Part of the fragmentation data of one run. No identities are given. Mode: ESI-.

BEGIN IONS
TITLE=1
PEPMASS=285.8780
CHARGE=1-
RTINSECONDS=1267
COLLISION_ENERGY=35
285.8780 100
272.8887 43
232.8962 23
219.9060 15
156.9423 8
74.9926 7
268.7366 5
135.9133 5
226.9230 5
212.0749 5
136.9139 5
53.9544 4
66.9598 4
62.0140 4
END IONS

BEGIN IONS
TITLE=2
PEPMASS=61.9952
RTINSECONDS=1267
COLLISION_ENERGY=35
61.9872 100
61.9952 48
60.9919 1
END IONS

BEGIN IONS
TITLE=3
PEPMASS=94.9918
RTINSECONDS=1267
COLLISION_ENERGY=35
94.9918 100
76.9688 62
END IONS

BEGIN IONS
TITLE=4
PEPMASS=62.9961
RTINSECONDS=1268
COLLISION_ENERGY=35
62.9962 100
60.9919 1
END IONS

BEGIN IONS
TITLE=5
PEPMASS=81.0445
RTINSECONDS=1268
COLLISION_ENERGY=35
81.0446 100
65.0133 16
64.0180 5
61.9819 1
END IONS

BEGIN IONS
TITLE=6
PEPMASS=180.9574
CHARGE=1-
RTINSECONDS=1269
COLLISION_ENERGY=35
74.9926 100
140.9646 41
158.9752 16
180.9572 4
END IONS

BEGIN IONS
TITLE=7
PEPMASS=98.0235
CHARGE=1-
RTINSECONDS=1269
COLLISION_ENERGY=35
98.0236 100
70.0286 4
80.0242 3
66.0086 2
68.0129 2
60.9833 2
72.9645 2
90.9192 2
END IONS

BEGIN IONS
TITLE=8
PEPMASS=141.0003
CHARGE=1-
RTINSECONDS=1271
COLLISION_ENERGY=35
74.9926 100
63.9612 14
141.0007 12
75.9935 6
99.0552 4
END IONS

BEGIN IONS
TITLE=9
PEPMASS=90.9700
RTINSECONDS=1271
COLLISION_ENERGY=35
90.9702 100
74.9896 12
50.0024 7
64.0181 1
59.9661 1
63.9463 1
55.0450 1
END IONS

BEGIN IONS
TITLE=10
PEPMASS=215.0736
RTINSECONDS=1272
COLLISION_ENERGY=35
215.0737 100
148.9610 27
66.9649 24
149.1156 13
65.9570 11
147.0999 10
174.9405 6
143.9998 5
93.0527 5
144.0081 5
192.9511 5
142.9963 4
74.9926 4
138.0387 4
188.9536 3
159.0107 3
92.0495 2
158.0076 2
139.0421 1
171.0195 1
END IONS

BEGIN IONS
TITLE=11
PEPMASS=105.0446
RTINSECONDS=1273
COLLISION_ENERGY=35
105.0446 100
64.0180 27
65.0133 5
78.0337 2
83.0431 1
END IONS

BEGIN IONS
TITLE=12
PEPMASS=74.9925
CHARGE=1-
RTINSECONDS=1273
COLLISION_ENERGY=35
74.9926 100
59.9662 3
72.9919 1
END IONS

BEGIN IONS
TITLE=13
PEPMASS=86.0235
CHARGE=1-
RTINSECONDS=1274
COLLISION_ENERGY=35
86.0235 100
63.9210 4
62.9437 4
69.0696 4
END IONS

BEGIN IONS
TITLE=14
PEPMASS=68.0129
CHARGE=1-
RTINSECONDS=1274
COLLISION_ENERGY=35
68.0130 100
50.0024 35
65.9973 3
END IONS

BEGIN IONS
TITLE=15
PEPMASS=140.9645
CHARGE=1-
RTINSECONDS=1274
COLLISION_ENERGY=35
74.9926 100
63.9613 9
99.0552 5
114.0086 3
END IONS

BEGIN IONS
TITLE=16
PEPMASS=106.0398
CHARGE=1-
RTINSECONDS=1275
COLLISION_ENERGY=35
106.0399 100
65.0133 14
64.0181 10
79.0290 1
END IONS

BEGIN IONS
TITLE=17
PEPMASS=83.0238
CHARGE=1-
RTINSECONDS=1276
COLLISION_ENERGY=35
83.0239 100
65.0133 2
65.9974 1
68.0005 1
END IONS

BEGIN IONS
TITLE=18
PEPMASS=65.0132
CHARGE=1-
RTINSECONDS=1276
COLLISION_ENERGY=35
65.0133 100
64.0055 2
64.9690 1
END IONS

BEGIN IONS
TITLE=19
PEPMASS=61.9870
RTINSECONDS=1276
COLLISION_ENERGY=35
61.9872 100
61.9952 48
60.9919 1
END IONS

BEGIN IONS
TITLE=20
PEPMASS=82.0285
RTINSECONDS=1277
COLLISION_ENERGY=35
82.0286 100
65.9973 10
64.0181 6
66.0086 4
55.0177 1
END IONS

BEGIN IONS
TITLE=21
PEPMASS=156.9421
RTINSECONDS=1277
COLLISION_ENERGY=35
90.9701 100
93.0527 11
156.9426 5
130.0400 5
END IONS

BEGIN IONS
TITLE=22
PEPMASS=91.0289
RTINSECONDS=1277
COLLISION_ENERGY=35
91.0289 100
74.9896 28
50.0024 24
64.0180 5
65.0133 3
END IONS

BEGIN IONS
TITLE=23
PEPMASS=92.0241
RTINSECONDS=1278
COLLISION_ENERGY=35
65.0133 100
92.0242 59
50.0024 6
END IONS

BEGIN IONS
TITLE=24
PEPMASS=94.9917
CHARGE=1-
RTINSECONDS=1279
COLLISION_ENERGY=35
94.9918 100
76.9688 62
58.9707 2
END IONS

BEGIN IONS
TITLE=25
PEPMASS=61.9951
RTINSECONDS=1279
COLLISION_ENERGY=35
61.9872 100
61.9952 49
60.9919 1
END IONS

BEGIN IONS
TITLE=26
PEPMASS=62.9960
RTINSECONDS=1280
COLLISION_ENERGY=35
62.9962 100
60.9919 1
END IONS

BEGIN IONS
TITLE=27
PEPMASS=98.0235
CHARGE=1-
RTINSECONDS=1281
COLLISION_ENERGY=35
98.0236 100
66.0086 5
70.0287 3
80.0241 3
51.9661 2
68.9779 2
END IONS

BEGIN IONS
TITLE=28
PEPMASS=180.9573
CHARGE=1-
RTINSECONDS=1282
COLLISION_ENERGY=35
74.9926 100
140.9646 46
158.9753 17
180.9570 4
END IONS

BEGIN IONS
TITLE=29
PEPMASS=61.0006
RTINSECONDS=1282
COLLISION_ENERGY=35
60.9919 100
END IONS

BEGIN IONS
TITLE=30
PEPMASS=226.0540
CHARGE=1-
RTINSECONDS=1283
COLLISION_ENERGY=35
156.0116 100
57.0334 88
226.0540 60
141.0006 29
92.0494 8
61.9872 8
199.0622 6
152.9167 4
93.0332 4
END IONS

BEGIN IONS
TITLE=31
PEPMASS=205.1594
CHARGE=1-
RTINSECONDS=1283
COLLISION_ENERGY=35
205.1593 100
56.9946 5
164.9387 3
138.9131 1
90.9701 1
190.9181 1
148.9608 1
59.9841 1
178.0615 1
163.0613 1
74.9924 1
189.1277 1
120.0555 1
162.0664 1
END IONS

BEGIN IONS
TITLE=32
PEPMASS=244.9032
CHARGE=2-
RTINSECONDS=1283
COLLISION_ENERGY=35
74.9926 100
188.9388 67
362.8551 54
211.9174 34
244.9041 29
388.8351 29
206.9497 28
224.9070 25
204.9133 22
336.8759 18
231.9138 13
406.8456 12
397.8550 12
233.9125 9
56.9946 7
75.9934 7
226.9194 6
212.4181 5
225.4078 5
268.5194 5
446.8199 5
354.3261 4
52.9054 4
79.3196 4
66.4268 4
114.7477 4
97.7457 4
101.2029 4
63.8957 4
END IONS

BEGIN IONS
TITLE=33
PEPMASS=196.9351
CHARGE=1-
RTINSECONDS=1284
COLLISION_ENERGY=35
156.9424 100
90.9701 81
74.9926 16
140.9648 10
174.9530 5
78.9579 4
156.9078 3
170.0720 3
END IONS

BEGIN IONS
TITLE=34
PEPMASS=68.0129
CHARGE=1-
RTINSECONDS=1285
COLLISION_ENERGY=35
68.0130 100
50.0024 36
65.9973 3
END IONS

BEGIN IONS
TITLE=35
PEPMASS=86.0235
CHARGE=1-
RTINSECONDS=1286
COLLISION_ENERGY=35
86.0235 100
76.6315 4
77.0550 4
66.4620 4
72.3183 4
50.8180 4
84.4375 4
52.0263 4
75.5797 4
END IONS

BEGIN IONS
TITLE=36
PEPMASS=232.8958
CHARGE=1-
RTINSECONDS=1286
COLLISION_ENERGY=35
232.8958 100
219.9060 31
214.9261 24
210.9170 12
74.9926 9
166.9236 8
156.9423 7
214.9376 6
192.9190 4
111.8729 3
188.9179 3
83.0112 3
56.9945 3
50.0555 3
170.8653 3
158.8618 3
178.2164 3
93.0008 3
END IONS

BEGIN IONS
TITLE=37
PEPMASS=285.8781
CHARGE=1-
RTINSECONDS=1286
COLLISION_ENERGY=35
285.8783 100
272.8887 58
232.8953 27
219.9060 21
156.9426 7
74.9926 7
212.0746 7
105.9419 7
53.9492 6
235.0693 6
208.0346 6
162.1332 6
208.9673 6
60.0142 6
67.8997 5
END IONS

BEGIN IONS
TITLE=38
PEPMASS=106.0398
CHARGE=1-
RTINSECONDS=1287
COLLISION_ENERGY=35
106.0399 100
65.0133 15
64.0181 9
79.0288 1
END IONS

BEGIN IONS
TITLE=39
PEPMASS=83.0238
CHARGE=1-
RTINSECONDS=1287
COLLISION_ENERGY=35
83.0239 100
65.0133 2
68.0005 1
END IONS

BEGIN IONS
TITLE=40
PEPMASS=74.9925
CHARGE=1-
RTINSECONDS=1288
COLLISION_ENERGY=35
74.9926 100
59.9662 3
72.9919 2
57.9922 1
END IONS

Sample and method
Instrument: Q Exactive
Preparation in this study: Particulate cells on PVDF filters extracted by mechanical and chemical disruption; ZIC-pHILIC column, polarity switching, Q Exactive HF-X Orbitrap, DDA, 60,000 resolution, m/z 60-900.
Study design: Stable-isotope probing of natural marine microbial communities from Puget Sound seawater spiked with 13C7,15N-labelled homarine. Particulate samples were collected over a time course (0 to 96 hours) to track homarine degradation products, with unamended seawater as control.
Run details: dose: 90 nM; setting: Puget Sound seawater, 8 m depth, summer; latitude and longitude as deposited: 48.15 N, 123.01 W; treatment: 13C7,15N-labelled homarine; time: 24 hours; material: marine particulate matter on filter; method: HILIC negative mode DDA
Data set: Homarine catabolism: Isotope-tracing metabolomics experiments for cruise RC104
